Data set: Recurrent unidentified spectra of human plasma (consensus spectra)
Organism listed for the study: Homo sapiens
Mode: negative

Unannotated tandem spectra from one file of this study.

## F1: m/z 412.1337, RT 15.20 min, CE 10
412.1329 -- 100
344.9268 -- 1

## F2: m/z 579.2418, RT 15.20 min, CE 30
126.9048 -- 100

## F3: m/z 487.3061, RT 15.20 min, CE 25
487.3051 -- 100
451.3287 -- 3
146.9822 -- 1

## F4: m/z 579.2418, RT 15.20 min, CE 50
126.9049 -- 100

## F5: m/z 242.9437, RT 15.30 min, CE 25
146.9612 -- 100
174.9561 -- 77

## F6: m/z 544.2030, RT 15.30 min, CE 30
283.1414 -- 100
397.1840 -- 66
332.1253 -- 43
265.1309 -- 20
128.0358 -- 14
284.1449 -- 12
398.1876 -- 11
185.0571 -- 10
461.1678 -- 10
164.0722 -- 9
184.0730 -- 8
535.1975 -- 8
167.0466 -- 7
333.1286 -- 7

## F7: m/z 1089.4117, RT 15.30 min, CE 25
576.1943 -- 100
332.1256 -- 99
461.1677 -- 81
673.2104 -- 80
397.1841 -- 49
559.1677 -- 39
593.2208 -- 30
283.1415 -- 27
128.0360 -- 26
443.1575 -- 24
479.1785 -- 17
185.0575 -- 17
674.2140 -- 16
609.2269 -- 15

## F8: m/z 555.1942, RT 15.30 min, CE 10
555.1930 -- 100
546.6865 -- 1
546.1868 -- 1

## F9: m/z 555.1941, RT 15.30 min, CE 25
397.1838 -- 100
283.1413 -- 95
555.1928 -- 74
546.1879 -- 41
546.6886 -- 27
398.1873 -- 17
380.1569 -- 13
284.1449 -- 11
483.1488 -- 10
265.1309 -- 10
354.1069 -- 9
501.1593 -- 8
547.1876 -- 8
494.2000 -- 7

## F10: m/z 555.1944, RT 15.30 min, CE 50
265.1311 -- 100
354.1075 -- 56
283.1417 -- 41
137.0728 -- 34
127.0521 -- 28
167.0469 -- 20
184.0735 -- 15
96.0101 -- 12
128.0361 -- 11
266.1347 -- 11
113.0366 -- 11
203.0446 -- 9
166.0630 -- 8
372.1184 -- 8

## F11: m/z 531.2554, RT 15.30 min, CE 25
78.9187 -- 100

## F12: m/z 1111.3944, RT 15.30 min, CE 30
598.1762 -- 100
483.1499 -- 77
354.1077 -- 46
501.1604 -- 40
695.1925 -- 21
581.1488 -- 20
599.1788 -- 18
372.1182 -- 17
465.1393 -- 14
397.1841 -- 14
580.1658 -- 13
283.1420 -- 13
433.0977 -- 11
484.1557 -- 8

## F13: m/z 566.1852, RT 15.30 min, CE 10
566.1840 -- 100

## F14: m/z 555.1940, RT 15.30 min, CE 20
555.1928 -- 100
546.1876 -- 32
397.1838 -- 21
546.6885 -- 18
283.1412 -- 12
547.1892 -- 7
380.1577 -- 5
398.1864 -- 3
483.1491 -- 2
501.1593 -- 2
494.1993 -- 2
354.1068 -- 1
284.1441 -- 1

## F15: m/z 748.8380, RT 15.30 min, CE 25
128.0350 -- 100
275.1034 -- 74
748.8365 -- 23
739.8313 -- 19
740.3319 -- 14
276.1067 -- 9
404.1459 -- 8
386.1359 -- 6
622.3310 -- 6
293.1138 -- 5
740.8357 -- 4
129.0380 -- 4

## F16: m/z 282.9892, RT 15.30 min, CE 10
282.9888 -- 100
152.9781 -- 2

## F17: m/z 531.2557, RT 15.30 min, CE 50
78.9189 -- 100

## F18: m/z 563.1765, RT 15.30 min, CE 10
563.1757 -- 100
554.1699 -- 2

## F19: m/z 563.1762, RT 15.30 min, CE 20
563.1754 -- 100
283.1412 -- 21
397.1838 -- 14
380.1569 -- 9
554.1712 -- 8
421.1018 -- 7
517.1245 -- 7
518.1273 -- 3
554.6711 -- 1
554.6660 -- 1
364.0797 -- 1

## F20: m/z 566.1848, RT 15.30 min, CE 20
566.1837 -- 100
283.1412 -- 20
397.1834 -- 17
557.1792 -- 5
380.1578 -- 5
523.1414 -- 5
424.1101 -- 4
557.6766 -- 3
332.1250 -- 3
354.1067 -- 3
556.1811 -- 2
556.6820 -- 2
284.1440 -- 2
265.1302 -- 2

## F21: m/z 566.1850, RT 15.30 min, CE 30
283.1414 -- 100
397.1840 -- 36
265.1310 -- 29
354.1069 -- 20
284.1448 -- 12
566.1842 -- 11
424.1101 -- 10
332.1254 -- 9
523.1418 -- 7
512.2113 -- 6
505.1322 -- 6
184.0728 -- 5
380.1570 -- 5
398.1875 -- 5

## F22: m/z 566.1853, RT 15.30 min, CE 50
265.1313 -- 100
354.1074 -- 74
137.0729 -- 42
283.1417 -- 38
127.0521 -- 29
167.0471 -- 19
113.0367 -- 14
184.0736 -- 14
96.0101 -- 13
355.1110 -- 12
266.1345 -- 10
166.0627 -- 10
124.0409 -- 9
297.0862 -- 9

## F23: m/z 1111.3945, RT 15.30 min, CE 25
598.1765 -- 100
483.1501 -- 47
695.1924 -- 44
501.1603 -- 33
599.1803 -- 17
581.1497 -- 17
615.2032 -- 13
354.1079 -- 13
696.1964 -- 10
397.1849 -- 9
372.1179 -- 8
713.2050 -- 8
580.1661 -- 6
534.1929 -- 5

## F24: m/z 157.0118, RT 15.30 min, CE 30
89.0243 -- 100

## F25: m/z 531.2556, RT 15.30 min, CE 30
78.9180 -- 100

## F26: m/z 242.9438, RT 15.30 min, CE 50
118.9664 -- 100
146.9612 -- 58

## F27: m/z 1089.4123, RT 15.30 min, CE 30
332.1259 -- 100
461.1682 -- 45
576.1946 -- 40
128.0363 -- 39
283.1420 -- 36
397.1846 -- 27
185.0577 -- 26
443.1577 -- 19
673.2109 -- 17
559.1677 -- 16
181.0628 -- 9
275.1045 -- 9
479.1787 -- 9
333.1294 -- 9

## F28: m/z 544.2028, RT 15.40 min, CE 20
544.2018 -- 100
535.1967 -- 56
535.6977 -- 31
397.1837 -- 18
283.1411 -- 10
536.1985 -- 8
332.1247 -- 7
526.1915 -- 7
380.1569 -- 5
494.2002 -- 4
526.6918 -- 3

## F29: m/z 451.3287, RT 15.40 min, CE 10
451.3280 -- 100
304.9129 -- 1

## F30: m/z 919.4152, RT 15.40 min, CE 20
901.4043 -- 100
919.4153 -- 96
902.4077 -- 31
398.1676 -- 12
827.3556 -- 10
747.3676 -- 6

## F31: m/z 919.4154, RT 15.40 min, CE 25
398.1678 -- 100
901.4044 -- 75
827.3565 -- 41
902.4085 -- 27
919.4152 -- 20
287.1362 -- 13
341.1465 -- 12
828.3598 -- 12
487.2149 -- 11
399.1710 -- 10
469.2047 -- 9
416.1781 -- 9
381.1414 -- 8
809.3490 -- 8

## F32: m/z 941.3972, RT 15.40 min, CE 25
420.1495 -- 100
849.3375 -- 29
923.3869 -- 15
941.3974 -- 12
850.3409 -- 8
363.1279 -- 8
421.1538 -- 7
398.1676 -- 6
924.3930 -- 5

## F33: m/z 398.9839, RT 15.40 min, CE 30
263.0086 -- 100
218.9823 -- 56
172.9770 -- 16
235.0132 -- 10
89.0246 -- 9
190.9873 -- 6
217.0027 -- 5
219.0638 -- 5
264.0121 -- 5
104.9290 -- 5
148.9187 -- 5

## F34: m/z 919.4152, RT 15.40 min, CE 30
398.1678 -- 100
287.1359 -- 18
827.3564 -- 16
341.1464 -- 15
381.1412 -- 12
469.2048 -- 11
184.0725 -- 11
399.1713 -- 11
487.2156 -- 8
128.0351 -- 8
901.4044 -- 7
241.0938 -- 6
416.1783 -- 6
185.0566 -- 6

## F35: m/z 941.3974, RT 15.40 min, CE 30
420.1497 -- 100
363.1286 -- 10
421.1526 -- 10
849.3401 -- 8
398.1679 -- 4

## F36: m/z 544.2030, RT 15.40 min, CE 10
544.2018 -- 100
535.1969 -- 1
535.6947 -- 1

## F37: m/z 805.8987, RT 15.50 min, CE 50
130.0881 -- 100
383.2303 -- 52
198.0891 -- 39
113.0728 -- 34
255.1105 -- 30
127.0520 -- 29
180.0785 -- 24
113.0365 -- 22
339.2405 -- 21
229.1564 -- 19
272.1371 -- 16
268.1240 -- 16
326.1476 -- 14
226.1027 -- 13

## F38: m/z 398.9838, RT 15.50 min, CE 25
263.0085 -- 100
218.9824 -- 47
264.0114 -- 5
172.9766 -- 4
148.9187 -- 4

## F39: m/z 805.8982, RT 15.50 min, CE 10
805.8963 -- 100
112.9852 -- 16
102.9564 -- 8
791.3907 -- 5
104.9531 -- 3
248.9592 -- 2
157.0110 -- 2
790.8881 -- 2
180.9717 -- 2
790.8938 -- 1

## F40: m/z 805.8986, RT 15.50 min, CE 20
790.8915 -- 100
791.3929 -- 86
454.2056 -- 51
791.8936 -- 33
112.9858 -- 30
805.8964 -- 29
783.4168 -- 19
796.8899 -- 15
102.9571 -- 14
798.3665 -- 13
797.3942 -- 13
255.1097 -- 10
383.2299 -- 9
784.4184 -- 8

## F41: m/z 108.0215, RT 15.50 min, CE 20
108.0213 -- 100
80.0264 -- 3

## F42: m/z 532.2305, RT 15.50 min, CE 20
333.1707 -- 100
315.1603 -- 75
154.0625 -- 49
328.9583 -- 35
233.1187 -- 33
251.1294 -- 28
334.1737 -- 14
316.1636 -- 11
298.1039 -- 8
532.2291 -- 8
284.9319 -- 8
396.9438 -- 7
174.9560 -- 7
514.2183 -- 7

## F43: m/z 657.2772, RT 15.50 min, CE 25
477.2123 -- 100
433.2222 -- 81
657.2758 -- 50
113.0233 -- 27
112.9845 -- 19
175.0238 -- 19
478.2158 -- 17
87.0077 -- 16
434.2253 -- 14
248.9595 -- 11
71.0125 -- 9
59.0126 -- 7
304.9132 -- 7
89.0230 -- 6

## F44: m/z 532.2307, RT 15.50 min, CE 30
154.0627 -- 100
315.1603 -- 64
333.1707 -- 60
251.1292 -- 48
233.1187 -- 44
260.9708 -- 14
231.0667 -- 10
334.1744 -- 9
192.9828 -- 8
316.1632 -- 8
174.9562 -- 7
328.9569 -- 7
246.0897 -- 5
234.1216 -- 5

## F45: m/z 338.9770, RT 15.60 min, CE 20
203.0019 -- 100
244.9900 -- 25
163.1128 -- 7
271.0052 -- 5
204.0054 -- 5
252.0086 -- 5
310.9161 -- 5
292.9058 -- 4

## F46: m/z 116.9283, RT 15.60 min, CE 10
116.9282 -- 100
99.9255 -- 1
71.0499 -- 1

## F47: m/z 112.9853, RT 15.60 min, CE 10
68.9955 -- 100
112.9852 -- 56

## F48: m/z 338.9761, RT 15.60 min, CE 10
203.0011 -- 100
244.9892 -- 51
338.9750 -- 40
270.9882 -- 12
310.9154 -- 7
292.9044 -- 6
252.0079 -- 6
271.0041 -- 5
292.9726 -- 4
204.0036 -- 4
242.9929 -- 4

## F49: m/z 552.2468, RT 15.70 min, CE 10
552.2455 -- 100
522.2355 -- 2

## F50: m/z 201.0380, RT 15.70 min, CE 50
89.0241 -- 100
79.9569 -- 4

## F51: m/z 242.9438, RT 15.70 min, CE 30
146.9612 -- 100
174.9561 -- 24
163.0401 -- 16
118.9663 -- 6

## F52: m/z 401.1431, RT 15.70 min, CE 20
383.1317 -- 100
401.1424 -- 43
384.1352 -- 15

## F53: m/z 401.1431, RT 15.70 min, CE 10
401.1424 -- 100
383.1318 -- 11
384.1348 -- 1
112.9848 -- 1
333.8942 -- 1
197.0422 -- 1
333.0173 -- 1
248.9596 -- 1

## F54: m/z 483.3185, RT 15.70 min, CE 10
483.3178 -- 100
414.8879 -- 3
346.9008 -- 1

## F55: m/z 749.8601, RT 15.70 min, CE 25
128.0351 -- 100
259.0756 -- 88
749.8586 -- 37
369.1777 -- 14
239.0670 -- 10
741.3587 -- 8
740.8546 -- 8
260.0786 -- 7
370.1078 -- 6
388.1184 -- 6
129.0383 -- 5
277.0861 -- 5

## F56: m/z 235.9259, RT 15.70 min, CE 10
145.9303 -- 100
101.9406 -- 40
166.9238 -- 12
235.9258 -- 12

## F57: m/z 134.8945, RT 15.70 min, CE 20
134.8942 -- 100
89.0241 -- 13
91.9118 -- 6
99.9255 -- 3
89.9166 -- 2
90.9978 -- 1
119.9806 -- 1
97.9310 -- 1

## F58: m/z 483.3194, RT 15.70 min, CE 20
483.3185 -- 100
278.9157 -- 6
346.9021 -- 1

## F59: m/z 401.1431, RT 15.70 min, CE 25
383.1318 -- 100
384.1352 -- 14
401.1425 -- 11
197.0059 -- 5
113.0237 -- 4

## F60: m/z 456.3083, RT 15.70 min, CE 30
456.3073 -- 100
174.9554 -- 24
277.0689 -- 8
243.1712 -- 7
208.9528 -- 5
353.2081 -- 4
230.9116 -- 4
263.0079 -- 4
252.9786 -- 4
100.9531 -- 3
276.8961 -- 2
152.9947 -- 2
171.1015 -- 2
89.0233 -- 2

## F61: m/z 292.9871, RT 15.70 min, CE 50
89.0241 -- 100
152.9173 -- 10
129.0040 -- 7
79.9570 -- 6
126.9047 -- 5
68.9953 -- 5
57.9751 -- 4

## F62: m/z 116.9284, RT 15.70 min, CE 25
116.9283 -- 100
99.9256 -- 35
71.0500 -- 2

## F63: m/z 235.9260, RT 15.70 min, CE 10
145.9304 -- 100
101.9406 -- 30
235.9257 -- 16

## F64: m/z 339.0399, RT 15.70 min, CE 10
339.0393 -- 100
295.0497 -- 3

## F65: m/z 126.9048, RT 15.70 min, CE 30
126.9047 -- 100
83.9305 -- 1

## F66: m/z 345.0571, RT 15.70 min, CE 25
277.0692 -- 100
233.0795 -- 50
278.0726 -- 11
345.0568 -- 8
234.0828 -- 5

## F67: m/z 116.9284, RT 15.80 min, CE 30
116.9283 -- 100
99.9256 -- 90

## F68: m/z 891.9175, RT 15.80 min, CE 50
113.0730 -- 100
152.0726 -- 57
250.1204 -- 53
261.1253 -- 38
153.0679 -- 35
96.0101 -- 25
184.0736 -- 19
248.1411 -- 18
266.1518 -- 18
93.0468 -- 17
176.0474 -- 15
233.1052 -- 15
169.0991 -- 14
207.0895 -- 14

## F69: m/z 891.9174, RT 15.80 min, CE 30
310.1413 -- 100
266.1516 -- 68
420.2254 -- 20
261.1251 -- 20
152.0724 -- 13
311.1446 -- 12
153.0677 -- 11
459.6814 -- 11
113.0728 -- 10
250.1203 -- 9
248.1410 -- 9
534.3045 -- 9
267.1549 -- 7
460.1826 -- 5

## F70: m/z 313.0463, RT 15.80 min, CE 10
277.0689 -- 100
313.0457 -- 91
255.0870 -- 31
278.0721 -- 9
174.9556 -- 7
266.8519 -- 5
203.0135 -- 5
244.9068 -- 4

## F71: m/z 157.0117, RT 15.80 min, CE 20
89.0241 -- 100

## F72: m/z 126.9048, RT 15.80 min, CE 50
126.9047 -- 100
83.9304 -- 1

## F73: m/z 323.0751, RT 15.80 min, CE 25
277.0691 -- 100
233.0794 -- 77
211.0974 -- 29
255.0872 -- 20
174.9559 -- 10
278.0726 -- 10
234.0827 -- 7
165.0531 -- 6
167.0208 -- 4

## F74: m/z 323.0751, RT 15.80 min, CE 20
277.0691 -- 100
255.0872 -- 22
233.0793 -- 21
278.0725 -- 10
211.0974 -- 9
174.9559 -- 8

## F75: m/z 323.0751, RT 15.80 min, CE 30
233.0794 -- 100
277.0692 -- 46
211.0975 -- 35
165.0532 -- 20
255.0873 -- 9
234.0828 -- 8
174.9560 -- 8
146.9611 -- 8
167.1076 -- 5
102.9335 -- 4

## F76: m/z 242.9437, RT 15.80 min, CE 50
118.9663 -- 100
146.9612 -- 55

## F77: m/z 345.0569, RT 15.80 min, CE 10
345.0562 -- 100
277.0690 -- 23
300.9930 -- 3
278.0724 -- 2
276.9401 -- 2
301.0665 -- 1
208.9532 -- 1

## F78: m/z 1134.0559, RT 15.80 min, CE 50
113.0728 -- 100
250.1203 -- 74
261.1251 -- 66
152.0724 -- 58
184.0734 -- 36
153.0678 -- 31
233.1050 -- 27
176.0472 -- 27
127.0520 -- 27
207.0894 -- 26
278.1266 -- 23
93.0466 -- 23
187.1207 -- 22
222.1256 -- 21

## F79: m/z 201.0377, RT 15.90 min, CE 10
89.0240 -- 100
201.0374 -- 77

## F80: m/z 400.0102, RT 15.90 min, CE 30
266.0245 -- 100
311.0220 -- 32
267.0293 -- 20
264.0089 -- 19
251.0011 -- 16
310.0142 -- 15
207.9826 -- 11
355.0119 -- 10
222.0346 -- 10
238.0296 -- 7
179.9877 -- 6
223.9776 -- 6
294.9907 -- 5
263.0082 -- 5

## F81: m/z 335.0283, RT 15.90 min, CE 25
277.0693 -- 100
233.0795 -- 69
278.0728 -- 12
335.0279 -- 8
234.0829 -- 8
291.0379 -- 7

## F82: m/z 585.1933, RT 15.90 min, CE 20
517.2046 -- 100
585.1922 -- 28
518.2081 -- 19

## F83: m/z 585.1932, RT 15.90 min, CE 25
517.2047 -- 100
518.2081 -- 20
585.1916 -- 6

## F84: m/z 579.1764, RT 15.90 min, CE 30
533.1699 -- 100
579.1753 -- 32
534.1730 -- 25
102.9560 -- 9
112.9844 -- 6
263.0076 -- 6
174.9549 -- 5

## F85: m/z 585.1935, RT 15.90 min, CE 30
517.2047 -- 100
518.2082 -- 20

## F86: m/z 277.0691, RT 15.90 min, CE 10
277.0687 -- 100
233.0789 -- 12
208.9529 -- 3
231.8705 -- 1
234.0823 -- 1

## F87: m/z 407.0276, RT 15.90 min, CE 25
339.0395 -- 100
295.0498 -- 24
340.0430 -- 12

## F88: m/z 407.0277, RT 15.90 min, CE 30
339.0396 -- 100
295.0498 -- 88
267.0550 -- 12
340.0431 -- 12
296.0533 -- 9

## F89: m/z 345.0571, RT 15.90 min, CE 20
277.0692 -- 100
345.0565 -- 16
233.0795 -- 15
278.0726 -- 11

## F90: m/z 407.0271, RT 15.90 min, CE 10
407.0263 -- 100
339.0390 -- 60
340.0426 -- 6
277.0685 -- 3

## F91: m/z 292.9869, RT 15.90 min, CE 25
89.0242 -- 100
157.0115 -- 46
112.9854 -- 13
57.9755 -- 5
156.8952 -- 5
